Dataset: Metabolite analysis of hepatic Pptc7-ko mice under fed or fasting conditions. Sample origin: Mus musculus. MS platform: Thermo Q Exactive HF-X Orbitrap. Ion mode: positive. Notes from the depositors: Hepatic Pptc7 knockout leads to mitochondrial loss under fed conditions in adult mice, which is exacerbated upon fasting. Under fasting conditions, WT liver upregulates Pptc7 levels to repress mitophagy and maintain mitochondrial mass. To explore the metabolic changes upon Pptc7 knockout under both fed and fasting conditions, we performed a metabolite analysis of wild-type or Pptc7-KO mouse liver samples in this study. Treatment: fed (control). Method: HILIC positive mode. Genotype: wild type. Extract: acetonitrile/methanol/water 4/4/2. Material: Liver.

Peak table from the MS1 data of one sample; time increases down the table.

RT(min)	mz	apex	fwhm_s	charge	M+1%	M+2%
4.61	339.237	3.0e5	7	-	-	-
4.62	322.306	4.3e5	8	-	-	-
4.62	172.079	4.2e5	13	-	-	-
4.62	130.132	3.3e5	14	-	-	-
4.62	341.235	3.0e5	7	-	-	-
4.62	126.895	2.8e5	7	-	-	-
4.62	130.081	2.6e5	9	-	-	-
4.63	74.097	1.1e6	5	-	-	-
4.66	305.226	7.4e5	13	1	19	-
4.66	260.222	6.8e5	31	-	-	-
4.66	165.924	2.6e5	19	-	-	-
4.67	130.523	7.0e5	3	-	-	-
4.67	129.796	6.7e5	5	-	-	-
4.67	126.895	3.2e5	16	-	-	-
4.68	124.898	3.0e5	20	-	-	-
4.69	289.248	3.3e6	11	1	17	-
4.69	200.237	2.4e6	9	1	16	-
4.69	282.279	5.5e5	17	1	20	-
4.70	74.097	8.8e5	140	-	-	-
4.70	216.196	4.2e5	12	-	-	-
4.71	312.326	3.4e5	10	-	-	-
4.73	314.341	2.4e5	14	-	-	-
4.78	166.097	4.0e5	36	-	-	-
4.78	232.191	3.4e5	13	-	-	-
4.78	162.041	2.6e5	16	-	-	-
4.79	270.315	4.4e5	14	1	15	-
4.79	774.496	2.6e5	15	1	49	-
4.80	389.283	2.6e5	11	-	-	-
4.84	344.316	4.8e5	12	1	21	-
4.85	272.185	4.7e5	20	-	-	-
4.87	541.439	3.5e5	12	1	39	-
4.87	277.140	2.7e5	16	-	-	-
4.88	427.247	7.0e5	17	1	19	-
4.88	226.075	2.7e5	12	-	-	-
4.88	317.114	2.6e5	22	-	-	-
4.89	286.310	1.4e6	12	1	18	-
4.89	292.061	1.3e6	22	1	11	-
4.89	936.720	8.9e5	12	1	64	-
4.89	175.126	7.2e5	11	-	-	-
4.89	348.311	6.7e5	18	1	21	-
4.89	361.065	5.7e5	19	1	14	-
4.89	529.186	5.6e5	15	1	28	-
4.89	334.295	5.0e5	39	-	-	-
4.89	242.284	3.8e5	13	-	-	-
4.89	238.180	3.2e5	12	-	-	-
4.93	123.941	1.6e6	13	-	-	-
4.94	172.206	4.5e5	11	-	-	-
4.95	104.993	3.1e6	22	-	-	-
4.95	130.086	1.3e6	89	-	-	-
4.95	189.160	7.0e5	17	1	11	-
4.95	212.237	3.4e5	13	-	-	-
4.98	360.285	9.4e5	13	1	19	-
5.03	317.288	4.2e5	14	-	-	-
5.05	200.164	1.2e6	15	1	10	-
5.06	316.284	2.3e6	14	-	-	-
5.06	920.725	4.5e5	11	1	71	-
5.08	259.282	1.1e6	13	1	9	-
5.09	317.171	1.2e6	12	1	16	12
5.09	155.154	5.4e5	19	-	-	-
5.09	286.090	2.6e5	20	-	-	-
5.10	188.056	8.5e5	12	-	-	-
5.12	104.993	2.8e6	17	-	-	-
5.12	206.103	3.0e5	20	-	-	-
5.14	211.996	4.6e5	39	-	-	-
5.14	214.253	3.2e5	19	-	-	-
5.15	156.138	1.5e6	77	1	12	-
5.21	305.225	2.7e6	14	1	15	4
5.21	132.048	5.7e5	15	-	-	-
5.23	277.922	2.9e5	65	-	-	-
5.24	908.688	2.5e5	13	1	68	-
5.25	298.114	4.1e5	21	-	-	-
5.27	107.967	2.0e6	112	-	-	-
5.29	644.452	4.6e5	11	1	47	-
5.29	605.500	3.9e5	14	1	44	-
5.31	228.232	2.7e5	19	-	-	-
5.32	166.097	3.9e5	6	-	-	-
5.32	305.132	3.4e5	14	-	-	-
5.33	246.170	3.1e5	13	-	-	-
5.33	727.465	2.6e5	59	-	-	-
5.34	323.124	7.7e5	12	1	22	-
5.34	364.284	7.4e5	19	-	-	-
5.34	167.154	2.6e5	31	-	-	-
5.35	106.069	5.5e5	35	-	-	-
5.37	686.439	1.7e6	147	-	-	-
5.37	186.222	1.2e6	13	1	13	-
5.42	123.941	1.5e6	122	-	-	-
5.43	301.194	1.8e6	17	-	-	-
5.44	104.993	2.8e6	29	-	-	-
5.44	172.079	2.3e6	15	1	8	5
5.47	88.076	8.3e5	138	-	-	-
5.49	501.408	3.2e5	21	1	35	-
5.52	293.120	7.5e5	41	1	13	-
5.57	234.206	2.5e5	21	-	-	-
5.61	864.663	1.4e6	10	1	61	21
5.61	129.139	2.5e5	25	-	-	-
5.65	432.238	7.5e5	180	-	-	-
5.65	666.463	4.3e5	117	-	-	-
5.65	298.132	4.3e5	24	-	-	-
5.65	248.114	3.1e5	17	-	-	-
5.65	446.253	2.8e5	101	-	-	-
5.65	198.079	2.7e5	15	-	-	-
5.66	798.506	4.4e5	101	1	52	-
5.69	146.980	1.1e6	120	-	-	-
5.70	151.123	4.0e5	29	-	-	-
5.70	158.190	3.2e5	18	-	-	-
5.72	250.080	2.8e5	27	-	-	-
5.73	237.109	2.4e5	19	-	-	-
5.75	97.076	1.0e6	65	-	-	-
5.76	228.098	5.6e5	25	-	-	-
5.76	402.394	4.0e5	18	1	25	-
5.76	143.081	3.6e5	97	-	-	-
5.78	277.140	2.0e6	16	-	-	-
5.78	148.025	1.2e6	15	-	-	-
5.78	260.222	2.8e5	23	-	-	-
5.79	356.254	6.6e5	15	1	23	-
5.79	463.270	3.0e5	60	-	-	-
5.83	890.543	3.1e5	22	-	-	-
5.83	278.144	2.7e5	16	-	-	-
5.86	560.263	5.3e5	66	-	-	-
5.86	328.321	4.2e5	30	1	23	-
5.87	159.076	5.0e5	35	-	-	-
5.87	166.097	4.2e5	29	-	-	-
5.90	709.515	4.7e5	72	-	-	-
5.90	481.281	2.5e5	68	-	-	-
5.91	446.399	2.5e5	16	-	-	-
5.94	186.185	2.8e5	27	-	-	-
5.97	374.363	1.3e6	18	-	-	-
5.97	188.056	4.7e5	13	-	-	-
5.97	166.097	4.1e5	7	-	-	-
6.03	194.085	2.3e6	51	-	-	-
6.03	262.238	1.4e6	31	1	17	-
6.03	301.194	1.2e6	17	-	-	-
6.03	216.066	6.5e5	58	-	-	-
6.03	90.092	4.2e5	124	-	-	-
6.03	375.366	3.3e5	18	-	-	-
6.03	211.111	2.6e5	22	-	-	-
6.04	192.030	1.1e6	14	-	-	-
6.04	208.004	2.6e5	16	-	-	-
6.06	708.512	1.0e6	94	-	-	-
6.07	533.325	1.3e6	65	-	-	-
6.07	498.288	7.8e5	64	1	28	-
6.07	695.499	4.4e5	62	-	-	-
6.07	539.284	4.2e5	68	-	-	-
6.08	232.191	4.6e5	45	-	-	-
6.14	71.061	7.6e5	171	-	-	-
6.14	161.128	7.0e5	31	-	-	-
6.14	250.129	2.7e5	17	-	-	-
6.15	462.267	9.3e5	70	-	-	-
6.15	694.496	8.8e5	71	-	-	-
6.15	836.633	8.5e5	14	-	-	-
6.15	775.537	3.9e5	74	-	-	-
6.15	749.531	2.8e5	24	-	-	-
6.19	104.993	3.1e6	35	-	-	-
6.19	79.990	1.8e6	101	-	-	-
6.19	104.107	1.5e6	118	-	-	-
6.22	289.257	5.1e5	42	-	-	-
6.22	184.064	1.4e6	20	-	-	-
6.22	724.528	6.8e5	28	1	41	-
6.22	534.329	3.8e5	61	-	-	-
6.24	748.527	6.3e5	19	-	-	-
6.24	837.636	4.9e5	14	1	39	-
6.24	206.046	4.5e5	18	-	-	-
6.25	607.391	3.6e5	127	-	-	-
6.26	138.103	5.2e5	70	-	-	-
6.31	307.147	1.9e6	18	1	18	-
6.31	171.149	1.3e6	23	1	10	-
6.31	194.154	1.0e6	17	1	15	-
6.32	148.060	6.8e5	186	-	-	-
6.36	167.129	3.0e5	68	-	-	-
6.39	84.081	3.7e5	85	-	-	-
6.40	102.092	1.7e6	30	-	-	-
6.41	177.139	7.2e5	69	-	-	-
6.42	332.316	7.1e5	15	1	26	-
6.42	813.522	7.0e5	25	-	-	-
6.42	283.093	3.8e5	13	-	-	-
6.42	146.154	3.7e5	14	-	-	-
6.42	432.383	3.6e5	21	-	-	-
6.42	144.077	2.4e5	20	-	-	-
6.44	390.357	3.7e5	14	-	-	-
6.44	202.886	2.5e5	14	-	-	-
6.45	188.164	3.1e6	25	1	12	-
6.45	351.173	2.9e5	12	-	-	-
6.46	788.519	2.2e6	19	1	44	-
6.46	812.519	1.4e6	21	-	-	-
6.46	814.534	1.1e6	14	1	46	-
6.46	681.483	1.0e6	183	1	30	-
6.46	810.504	3.8e5	20	1	51	-
6.46	828.493	3.3e5	9	-	-	-
6.47	245.230	6.0e5	21	-	-	-
6.49	201.992	5.8e5	3	-	-	-
6.49	202.366	5.3e5	7	-	-	-
6.50	132.048	3.1e6	15	-	-	-
6.50	136.940	7.8e5	264	-	-	-
6.51	141.913	3.1e5	117	-	-	-
6.51	804.489	2.6e5	16	-	-	-
6.55	166.072	8.3e5	18	-	-	-
6.55	625.518	3.7e5	15	-	-	-
6.56	623.503	1.4e6	14	-	-	-
6.56	218.138	1.2e6	14	1	11	-
6.56	809.490	3.6e5	17	-	-	-
6.58	316.285	2.8e5	18	-	-	-
6.60	802.477	8.6e5	14	1	50	-
6.60	210.079	3.7e5	23	-	-	-
6.60	245.186	2.5e5	34	-	-	-
6.61	624.506	7.0e5	11	-	-	-
6.61	100.051	4.7e5	18	-	-	-
6.61	106.046	3.8e5	143	-	-	-
6.62	808.486	7.5e5	17	-	-	-
6.62	234.152	4.9e5	14	-	-	-
6.62	785.493	3.1e5	18	-	-	-
6.62	333.274	2.5e5	11	-	-	-
6.63	284.099	4.4e5	38	-	-	-
6.64	123.055	1.8e6	24	-	-	-
6.64	164.056	3.0e5	24	-	-	-
6.65	362.326	2.3e6	11	1	21	-
6.65	599.503	8.8e5	12	1	42	-
6.65	207.149	4.9e5	18	-	-	-
6.65	778.477	3.8e5	11	1	42	-
6.68	136.062	2.1e6	13	-	-	-
6.68	194.009	4.8e5	16	-	-	-
6.68	224.020	2.5e5	10	-	-	-
6.69	313.104	1.1e6	10	-	-	-
6.69	784.489	5.5e5	13	-	-	-
6.69	299.233	4.2e5	10	-	-	-
6.70	738.506	2.9e6	21	1	45	-
6.70	760.491	5.4e5	19	1	51	-
6.70	434.399	2.8e5	11	-	-	-
6.71	304.285	2.5e5	21	-	-	-
6.72	460.269	4.2e5	22	-	-	-
6.72	473.265	3.1e5	25	-	-	-
6.73	722.509	8.1e5	32	-	-	-
6.73	893.697	3.4e5	25	-	-	-
6.75	148.025	7.1e5	13	-	-	-
6.75	232.191	3.3e5	11	-	-	-
6.76	111.092	2.5e6	16	-	-	-
6.76	130.159	2.3e6	15	-	-	-
6.76	136.062	2.0e6	7	-	-	-
6.76	234.077	3.8e5	22	-	-	-
6.76	180.138	3.3e5	29	-	-	-
6.77	316.223	1.4e6	14	1	19	-
6.77	237.109	4.2e5	9	-	-	-
6.77	360.362	3.2e5	23	-	-	-
6.79	603.534	4.4e5	7	1	30	-
6.79	601.518	3.7e5	8	1	47	-
6.79	266.104	2.8e5	10	-	-	-
6.80	270.315	3.9e5	25	-	-	-
6.80	250.129	2.9e5	16	-	-	-
6.81	273.217	5.0e5	10	-	-	-
6.82	332.331	2.4e6	24	1	25	-
6.82	265.100	1.8e6	11	-	-	-
6.82	305.303	8.1e5	21	-	-	-
6.82	892.694	4.9e5	25	-	-	-
6.83	111.092	1.9e6	10	-	-	-
6.83	714.506	1.4e6	9	1	45	-
6.83	285.290	4.9e5	10	-	-	-
6.83	736.489	3.6e5	16	1	57	-
6.83	438.197	3.0e5	20	-	-	-
6.85	107.967	1.9e6	29	-	-	-
6.85	334.295	6.8e5	13	1	21	-
6.86	432.274	1.5e6	8	1	28	-
6.86	575.503	8.1e5	7	1	34	-
6.86	219.077	4.0e5	17	-	-	-
6.86	192.944	3.8e5	21	-	-	-
6.86	754.478	3.8e5	7	-	-	-
6.87	136.062	1.9e6	10	-	-	-
6.87	205.944	3.6e5	37	-	-	-
6.88	721.507	1.4e6	28	-	-	-
6.88	701.409	1.3e6	201	-	-	-
6.88	726.462	5.4e5	26	-	-	-
6.88	289.293	3.2e5	42	-	-	-
6.88	314.288	2.6e5	27	-	-	-
6.89	146.980	1.5e6	33	-	-	-
6.89	72.081	8.3e5	17	-	-	-
6.89	124.112	6.3e5	28	-	-	-
6.89	222.055	4.3e5	24	-	-	-
6.89	343.114	2.4e5	7	-	-	-
6.90	125.107	8.9e5	13	-	-	-
6.90	139.131	6.0e5	56	-	-	-
6.90	272.294	5.6e5	24	-	-	-
6.90	690.507	3.2e5	5	1	53	-
6.90	399.358	3.1e5	5	-	-	-
6.91	199.001	5.1e5	47	-	-	-
6.91	165.113	4.3e5	143	-	-	-
6.91	231.170	3.9e5	27	-	-	-
6.91	238.144	2.8e5	13	-	-	-
6.91	314.341	2.6e5	14	-	-	-
6.92	130.159	2.3e6	12	-	-	-
6.92	313.285	1.5e6	23	-	-	-
6.92	865.528	9.5e5	17	1	56	-
6.92	144.138	7.2e5	12	-	-	-
6.92	305.189	6.6e5	13	-	-	-
6.92	502.293	4.9e5	18	1	33	-
6.92	204.142	3.5e5	8	-	-	-
6.92	160.037	3.0e5	12	-	-	-
6.93	138.055	1.3e6	14	1	11	-
6.93	212.095	1.1e6	178	-	-	-
6.93	702.413	6.6e5	42	-	-	-
6.93	208.082	6.1e5	10	-	-	-
6.93	526.293	5.8e5	20	1	38	-
6.93	214.253	3.4e5	16	-	-	-
6.93	462.394	2.7e5	10	-	-	-
6.93	189.970	2.7e5	24	-	-	-
6.94	244.263	1.7e6	32	-	-	-
6.94	156.102	1.4e6	11	-	-	-
6.94	158.154	9.5e5	12	-	-	-
6.94	889.528	7.3e5	10	1	46	-
6.94	218.943	4.3e5	21	-	-	-
6.94	805.052	3.3e5	10	-	-	-
6.94	881.506	3.0e5	10	-	-	-
6.94	480.308	2.9e5	13	-	-	-
6.94	165.139	2.7e5	20	-	-	-
6.94	188.110	2.5e5	10	-	-	-
6.94	929.503	2.5e5	12	-	-	-
6.95	913.529	1.1e6	12	1	53	29
6.95	304.248	5.2e5	35	-	-	-
6.95	224.128	3.6e5	8	-	-	-
6.95	259.282	3.1e5	29	-	-	-
6.95	371.326	2.8e5	6	-	-	-
6.95	917.558	2.4e5	13	-	-	-
6.96	291.070	3.4e6	8	1	12	-
6.96	148.043	4.6e5	25	-	-	-
6.96	94.046	2.8e5	14	-	-	-
6.97	86.097	3.2e6	25	-	-	-
6.97	343.295	1.5e6	6	1	20	-
6.97	186.995	1.4e6	24	-	-	-
6.97	120.966	9.4e5	135	-	-	-
6.97	216.196	9.2e5	9	1	18	-
6.97	284.972	4.3e5	19	-	-	-
6.97	245.267	3.5e5	21	-	-	-
6.97	365.277	3.4e5	4	-	-	-
6.97	836.546	3.4e5	26	1	70	-
6.97	146.154	3.2e5	8	-	-	-
6.97	170.092	2.6e5	38	-	-	-
6.98	104.107	1.9e6	30	-	-	-
6.98	125.107	1.4e6	9	-	-	-
6.98	307.044	8.8e5	8	-	-	-
6.98	202.969	6.3e5	24	-	-	-
6.98	342.263	5.6e5	9	-	-	-
6.98	240.232	4.1e5	4	-	-	-
6.98	332.096	3.9e5	8	-	-	-
6.98	139.123	3.4e5	41	-	-	-
6.99	267.116	1.8e6	11	-	-	-
6.99	169.133	4.0e5	12	-	-	-
6.99	111.519	3.9e5	38	-	-	-
6.99	482.324	3.8e5	16	-	-	-
6.99	199.180	2.4e5	11	-	-	-
7.00	269.088	3.1e6	9	-	-	-
7.00	909.545	2.0e6	7	1	57	21
7.00	256.300	1.3e6	18	1	25	-
7.00	196.181	1.0e6	10	-	-	-
7.00	258.170	7.9e5	5	-	-	-
7.00	563.265	7.0e5	6	1	44	-
7.00	332.279	5.3e5	9	-	-	-
7.00	885.549	5.2e5	5	-	-	-
7.00	651.534	5.0e5	3	-	-	-
7.00	91.055	2.6e5	10	-	-	-
7.01	221.132	2.7e6	12	-	-	-
7.01	360.075	7.4e5	10	-	-	-
7.01	174.149	5.7e5	18	-	-	-
7.01	141.139	5.0e5	9	-	-	-
7.01	192.138	4.7e5	13	-	-	-
7.01	884.544	4.5e5	6	-	-	-
7.01	391.331	3.6e5	8	-	-	-
7.01	113.108	3.5e5	39	-	-	-
7.01	140.068	3.1e5	16	-	-	-
7.01	164.092	2.7e5	3	-	-	-
7.02	102.128	2.4e6	12	-	-	-
7.02	904.589	1.7e6	5	1	57	24
7.02	625.519	1.1e6	5	1	58	-
7.02	790.574	5.6e5	6	-	-	-
7.02	816.549	5.3e5	9	2	81	-
7.02	870.541	4.3e5	6	1	83	-
7.02	931.525	4.1e5	8	-	-	-
7.02	827.537	3.8e5	7	-	-	-
7.02	205.086	3.8e5	15	-	-	-
7.02	188.107	3.1e5	4	-	-	-
7.02	241.026	3.0e5	25	-	-	-
7.03	818.567	1.4e6	6	-	-	-
7.03	853.556	7.5e5	8	-	-	-
7.03	329.243	2.6e5	6	-	-	-
7.04	887.563	2.4e6	5	1	49	16
7.04	860.616	1.8e6	7	1	51	-
7.04	818.605	8.3e5	7	-	-	-
7.04	793.592	4.5e5	8	-	-	-
7.04	818.056	4.5e5	3	-	-	-
7.04	842.564	3.1e5	5	-	-	-
7.04	240.102	3.9e5	9	-	-	-
7.05	794.603	1.6e6	8	-	-	-
7.05	862.630	1.2e6	7	1	52	-
7.05	766.573	8.6e5	7	-	-	-
7.05	363.300	5.8e5	12	-	-	-
7.05	277.212	4.1e5	9	-	-	-
7.05	157.133	4.1e5	19	-	-	-
7.05	849.616	3.6e5	5	-	-	-
7.05	805.062	3.6e5	3	-	-	-
7.05	210.098	3.3e5	9	-	-	-
7.05	74.061	2.9e5	12	-	-	-
7.07	838.630	2.0e6	6	1	43	19
7.07	599.503	1.9e6	5	1	39	-
7.07	852.549	1.2e6	8	-	-	-
